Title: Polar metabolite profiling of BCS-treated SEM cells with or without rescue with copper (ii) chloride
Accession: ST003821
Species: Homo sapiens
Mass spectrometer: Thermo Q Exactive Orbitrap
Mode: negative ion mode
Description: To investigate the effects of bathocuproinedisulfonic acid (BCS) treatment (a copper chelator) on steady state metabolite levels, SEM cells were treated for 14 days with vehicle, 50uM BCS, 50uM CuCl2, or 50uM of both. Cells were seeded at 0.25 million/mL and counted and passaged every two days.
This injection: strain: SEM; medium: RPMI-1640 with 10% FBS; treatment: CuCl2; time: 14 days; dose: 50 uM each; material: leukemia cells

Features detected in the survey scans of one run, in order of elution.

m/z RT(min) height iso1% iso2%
399.048 2.32 1.6e5 - -
130.993 2.32 1.6e5 - -
545.974 2.32 1.6e5 - -
461.041 2.32 1.5e5 - -
213.077 2.32 1.4e5 - -
263.013 2.32 1.4e5 - -
379.177 2.32 1.4e5 - -
227.501 2.32 1.4e5 - -
179.072 2.32 1.3e5 - -
359.208 2.32 1.3e5 - -
241.072 2.32 1.3e5 - -
302.991 2.32 1.3e5 - -
245.039 2.32 1.2e5 - -
242.500 2.32 1.2e5 - -
428.002 2.32 1.2e5 - -
257.082 2.32 1.2e5 - -
256.156 2.32 1.1e5 - -
237.052 2.34 2.1e6 12 -
475.111 2.34 4.8e5 28 -
421.017 2.34 3.9e5 - -
232.024 2.34 2.5e5 - -
526.166 2.34 2.2e5 - -
362.994 2.34 2.0e5 - -
471.992 2.34 1.8e5 - -
417.213 2.34 1.4e5 - -
609.118 2.34 1.4e5 - -
373.992 2.34 1.4e5 - -
497.093 2.34 1.3e5 - -
347.018 2.34 1.1e5 - -
125.061 2.35 2.1e6 - -
165.067 2.35 2.0e6 - -
490.881 2.35 1.1e6 20 25
307.046 2.35 9.0e5 - -
367.031 2.35 7.9e5 15 -
152.035 2.35 7.7e5 - -
151.051 2.35 7.6e5 - -
261.134 2.35 5.4e5 - -
143.071 2.35 5.0e5 - -
549.969 2.35 3.9e5 - -
95.050 2.35 3.8e5 - -
187.098 2.35 3.5e5 - -
325.166 2.35 3.2e5 24 -
549.949 2.35 2.8e5 - -
429.023 2.35 2.7e5 23 -
171.066 2.35 2.7e5 - -
367.213 2.35 2.3e5 - -
531.975 2.35 2.2e5 - -
131.071 2.35 2.1e5 - -
438.974 2.35 1.9e5 - -
133.041 2.35 1.9e5 - -
225.077 2.35 1.8e5 - -
551.054 2.35 1.8e5 - -
259.034 2.35 1.8e5 - -
466.987 2.35 1.7e5 - -
452.970 2.35 1.7e5 - -
661.058 2.35 1.5e5 25 -
327.073 2.35 1.4e5 - -
434.997 2.35 1.4e5 - -
227.056 2.35 1.2e5 - -
306.968 2.35 1.2e5 - -
742.542 2.37 1.4e5 - -
419.063 2.37 1.3e5 - -
131.035 2.37 1.1e5 - -
213.964 2.40 1.1e5 - -
93.034 2.42 1.2e6 - -
269.067 2.42 1.5e5 - -
170.028 2.42 1.1e5 - -
217.977 2.45 4.8e5 - -
172.991 2.47 6.5e5 - -
118.904 2.47 6.2e5 - -
116.907 2.47 5.8e5 - -
120.901 2.47 2.1e5 - -
160.897 2.47 1.6e5 - -
162.894 2.47 1.3e5 - -
136.017 2.50 4.2e5 - -
152.044 2.50 1.6e5 - -
308.049 2.50 1.4e5 - -
195.066 2.52 5.1e5 - -
381.981 2.55 7.5e5 - -
417.047 2.55 4.2e5 - -
161.025 2.55 1.7e5 - -
171.012 2.55 1.4e5 - -
155.993 2.57 4.5e5 - -
149.001 2.57 3.4e5 - -
194.906 2.57 1.1e5 - -
239.020 2.60 1.2e6 13 -
135.971 2.60 3.4e5 - -
169.014 2.60 3.3e5 - -
151.999 2.60 3.1e5 - -
180.005 2.60 2.5e5 - -
382.984 2.60 1.2e5 - -
165.056 2.62 3.5e5 - -
181.051 2.62 1.9e5 - -
394.976 2.62 1.6e5 - -
209.046 2.62 1.5e5 - -
187.061 2.62 1.4e5 - -
93.019 2.62 1.4e5 - -
225.041 2.65 6.8e5 13 -
237.041 2.65 3.9e5 - -
299.041 2.65 3.9e5 15 -
123.045 2.65 2.4e5 - -
139.007 2.65 2.0e5 - -
321.026 2.65 1.5e5 8 -
153.019 2.65 1.1e5 - -
93.001 2.67 1.3e5 - -
154.999 2.70 1.3e6 8 -
221.946 2.70 1.9e5 - -
170.009 2.70 1.3e5 - -
83.014 2.72 1.4e6 - -
261.040 2.72 3.0e5 18 -
217.035 2.72 2.9e5 - -
398.970 2.72 2.1e5 24 -
435.033 2.72 1.7e5 14 -
241.035 2.74 7.5e5 - -
192.067 2.75 1.2e6 12 -
233.991 2.75 2.6e5 18 -
126.905 2.75 2.1e5 - -
233.972 2.75 1.6e5 - -
234.983 2.77 1.6e5 - -
194.046 2.77 2.9e5 - -
109.029 2.77 2.8e5 - -
284.024 2.77 1.9e5 - -
98.025 2.77 1.6e5 - -
101.061 2.80 1.0e6 - -
335.041 2.80 4.7e5 17 -
364.061 2.80 3.4e5 18 -
85.029 2.80 2.1e5 - -
389.986 2.80 2.1e5 - -
490.881 2.82 1.1e6 19 26
549.959 2.82 3.6e5 - -
297.062 2.82 3.0e5 17 -
207.030 2.82 1.1e5 - -
115.004 2.82 1.1e5 - -
549.950 2.85 4.9e5 23 -
209.009 2.85 4.4e5 - -
167.035 2.85 3.2e5 - -
137.036 2.85 2.0e5 - -
157.051 2.85 2.0e5 - -
108.996 2.85 1.5e5 - -
153.979 2.85 1.4e5 - -
271.046 2.85 1.3e5 - -
306.968 2.85 1.2e5 - -
336.899 2.85 1.1e5 - -
211.025 2.87 1.6e6 8 -
407.002 2.87 1.6e6 - -
222.982 2.87 1.3e6 - -
120.999 2.87 5.3e5 - -
149.024 2.87 5.0e5 - -
413.942 2.87 2.9e5 - -
429.022 2.87 2.5e5 - -
339.037 2.87 2.4e5 - -
435.014 2.87 2.3e5 20 -
153.067 2.87 1.6e5 - -
185.009 2.87 1.5e5 - -
257.067 2.87 1.4e5 - -
247.046 2.87 1.4e5 - -
148.041 2.87 1.2e5 - -
408.998 2.87 1.1e5 - -
190.054 2.90 1.0e6 - -
197.009 2.90 3.4e5 - -
198.954 2.90 3.2e5 - -
102.002 2.90 2.9e5 - -
132.013 2.90 2.7e5 - -
192.013 2.90 1.9e5 - -
109.041 2.90 1.6e5 - -
178.051 2.92 4.9e5 - -
200.002 2.92 2.6e5 - -
182.046 2.92 2.5e5 - -
408.005 2.92 2.3e5 - -
169.026 2.92 2.1e5 - -
123.056 2.92 1.9e5 - -
352.991 2.92 1.7e5 8 -
150.990 2.92 1.7e5 - -
442.932 2.92 1.5e5 - -
103.040 2.92 1.3e5 - -
241.108 2.92 1.2e5 - -
353.049 2.94 1.3e6 20 5
366.971 2.94 4.2e5 - -
409.151 2.94 1.6e5 15 -
415.007 2.95 5.2e5 19 12
228.023 2.95 3.8e5 - -
313.057 2.95 3.1e5 13 -
255.051 2.95 2.9e5 - -
87.009 2.95 2.5e5 - -
166.051 2.95 1.3e5 - -
164.072 2.95 1.3e5 - -
100.040 2.95 1.2e5 - -
343.067 2.95 1.1e5 - -
371.017 2.97 1.8e5 15 -
165.019 2.97 1.1e6 11 -
183.012 2.97 2.7e5 - -
113.024 2.97 2.4e5 - -
133.087 2.97 1.9e5 - -
113.036 2.97 1.4e5 - -
199.983 2.97 1.4e5 - -
167.058 2.97 1.3e5 - -
209.057 3.00 1.7e5 - -
186.114 3.00 1.4e5 - -
197.020 3.02 4.6e5 - -
180.988 3.02 3.1e5 - -
141.019 3.02 2.7e5 - -
269.030 3.04 1.1e5 - -
172.958 3.05 4.3e5 - -
161.989 3.05 2.0e5 - -
243.992 3.05 1.8e5 - -
111.004 3.05 1.6e5 - -
99.045 3.05 1.2e5 - -
298.914 3.07 2.0e5 - -
183.066 3.07 1.4e5 - -
184.992 3.07 1.3e5 - -
93.019 3.07 1.3e5 - -
166.054 3.10 1.8e6 - -
137.024 3.10 3.0e5 - -
396.947 3.10 1.9e5 - -
276.932 3.10 1.8e5 - -
258.921 3.12 4.3e5 - -
153.992 3.12 1.3e5 - -
257.925 3.12 1.1e5 - -
259.046 3.15 3.9e5 - -
150.002 3.15 2.3e5 - -
348.978 3.15 2.3e5 - -
176.039 3.15 1.8e5 - -
159.066 3.15 1.6e5 - -
235.025 3.15 1.5e5 - -
181.014 3.15 1.4e5 - -
355.068 3.15 1.4e5 - -
232.925 3.15 1.4e5 - -
154.015 3.15 1.3e5 - -
367.031 3.15 1.1e5 - -
447.015 3.17 1.6e5 39 -
211.061 3.17 6.2e5 - -
397.947 3.17 6.0e5 - -
480.891 3.17 4.2e5 - -
309.062 3.17 4.1e5 19 -
446.971 3.17 3.5e5 - -
147.020 3.17 3.2e5 - -
243.051 3.17 2.6e5 - -
742.956 3.17 2.5e5 - -
253.035 3.17 1.9e5 - -
154.947 3.17 1.8e5 - -
122.025 3.17 1.6e5 - -
285.025 3.17 1.6e5 - -
223.985 3.17 1.2e5 - -
287.041 3.19 4.2e5 - -
370.973 3.19 1.6e5 68 -
346.981 3.19 1.1e5 - -
224.028 3.20 4.3e5 - -
193.014 3.20 1.2e5 - -
165.997 3.20 1.1e5 - -
409.976 3.20 1.1e5 - -
458.856 3.22 1.3e5 - -
123.009 3.22 7.3e5 - -
131.035 3.22 1.6e5 - -
155.035 3.22 1.2e5 - -
141.056 3.22 1.1e5 - -
461.908 3.25 1.1e6 - -
199.025 3.25 2.6e5 - -
100.986 3.25 2.0e5 - -
92.025 3.25 1.3e5 - -
116.080 3.25 1.1e5 - -
462.901 3.27 4.2e5 18 -
458.962 3.27 1.2e5 - -
319.970 3.27 1.4e6 - -
167.994 3.27 1.1e6 - -
166.999 3.27 5.2e5 - -
117.056 3.27 1.9e5 - -
139.040 3.27 1.5e5 - -
161.046 3.27 1.4e5 - -
150.986 3.27 1.4e5 - -
200.174 3.27 1.2e5 - -
153.988 3.27 1.2e5 - -
275.041 3.29 1.7e5 - -
204.981 3.30 7.1e5 - -
257.030 3.30 4.7e5 - -
322.981 3.30 2.4e5 - -
112.986 3.30 2.1e5 - -
194.989 3.30 1.9e5 - -
143.035 3.30 1.6e5 - -
321.966 3.30 1.5e5 - -
171.988 3.30 1.3e5 - -
382.973 3.32 6.7e5 - -
220.179 3.32 5.2e5 - -
171.030 3.32 4.7e5 - -
74.991 3.32 2.7e5 - -
320.973 3.32 2.2e5 - -
170.010 3.32 2.2e5 - -
227.997 3.32 2.0e5 - -
431.254 3.32 1.5e5 - -
422.686 3.32 1.5e5 - -
453.991 3.34 4.0e5 17 -
584.910 3.34 2.4e5 - -
458.843 3.34 1.8e5 - -
89.024 3.35 1.2e6 - -
117.019 3.35 6.1e5 - -
95.980 3.35 4.3e5 - -
135.030 3.35 3.6e5 - -
145.051 3.35 2.6e5 - -
375.939 3.35 2.2e5 - -
149.010 3.35 2.1e5 - -
204.977 3.35 1.5e5 - -
301.995 3.35 1.2e5 - -
552.935 3.37 1.1e6 25 -
383.967 3.37 4.7e5 - -
168.030 3.37 3.9e5 - -
426.695 3.37 3.8e5 - -
280.983 3.37 3.5e5 - -
231.051 3.37 1.4e5 - -
213.186 3.37 1.3e5 - -
638.029 3.39 1.5e5 - -
448.920 3.40 8.9e5 19 17
161.009 3.40 5.8e5 - -
179.035 3.40 4.3e5 - -
136.994 3.40 3.8e5 - -
908.841 3.40 2.6e5 - -
124.012 3.40 2.5e5 - -
164.035 3.40 2.1e5 - -
106.995 3.40 2.0e5 - -
261.149 3.40 2.0e5 - -
99.045 3.40 1.9e5 - -
892.841 3.40 1.5e5 - -
84.975 3.40 1.4e5 - -
153.039 3.40 1.2e5 - -
608.890 3.42 1.3e5 - -
290.979 3.42 5.8e5 - -
112.987 3.42 5.1e5 - -
172.958 3.42 4.3e5 - -
878.867 3.42 4.2e5 - -
262.018 3.42 3.7e5 - -
213.041 3.42 3.6e5 - -
185.112 3.42 3.2e5 - -
554.933 3.42 3.0e5 - -
165.056 3.42 2.7e5 - -
330.980 3.42 2.7e5 - -
128.035 3.42 2.6e5 - -
153.988 3.42 2.5e5 - -
363.109 3.42 2.4e5 - -
464.893 3.42 2.1e5 - -
207.030 3.42 1.8e5 - -
307.046 3.42 1.6e5 - -
123.056 3.42 1.6e5 - -
154.981 3.42 1.3e5 - -
87.045 3.45 8.3e5 - -
251.020 3.45 4.9e5 - -
163.062 3.45 2.6e5 - -
169.000 3.45 2.2e5 - -
404.930 3.45 2.0e5 - -
168.013 3.45 2.0e5 - -
199.960 3.45 1.8e5 - -
198.977 3.45 1.7e5 - -
504.916 3.45 1.4e5 - -
380.010 3.45 1.4e5 - -
244.986 3.45 1.3e5 - -
383.946 3.46 1.2e5 - -
216.933 3.47 4.6e5 - -
150.986 3.47 2.9e5 - -
94.996 3.47 2.5e5 - -
177.997 3.47 2.2e5 - -
109.041 3.47 2.0e5 - -
183.030 3.47 1.8e5 - -
301.995 3.47 1.3e5 - -
118.005 3.47 1.3e5 - -
298.047 3.47 1.2e5 - -
151.963 3.49 1.2e6 - -
392.986 3.49 1.0e6 - -
886.860 3.49 8.7e5 - -
366.978 3.49 8.4e5 - -
76.970 3.49 5.1e5 - -
877.872 3.49 3.9e5 - -
371.066 3.49 3.0e5 - -
140.971 3.49 2.9e5 - -
143.958 3.49 2.1e5 - -
444.973 3.49 1.9e5 - -
125.024 3.49 1.8e5 - -
427.016 3.51 6.3e5 - -
129.019 3.52 2.0e6 - -
152.971 3.52 1.8e6 - -
153.988 3.52 4.1e5 - -
111.986 3.52 2.7e5 - -
340.963 3.52 2.5e5 - -
153.067 3.52 2.3e5 - -
186.965 3.52 1.9e5 - -
169.008 3.52 1.7e5 - -
426.998 3.54 2.0e6 17 -
426.890 3.54 1.8e6 23 -
426.860 3.54 6.6e5 - -
520.963 3.54 4.2e5 - -
876.870 3.54 1.1e6 - -
427.171 3.54 8.8e5 - -
83.991 3.54 3.2e5 - -
98.991 3.54 2.9e5 - -
76.012 3.54 2.5e5 - -
308.960 3.54 2.5e5 - -
249.171 3.54 1.7e5 - -
426.878 3.56 2.0e6 19 -
187.960 3.57 5.6e5 - -
260.923 3.57 5.5e5 - -
94.996 3.57 4.7e5 - -
93.034 3.57 4.0e5 - -
431.247 3.57 3.4e5 - -
185.028 3.57 3.2e5 - -
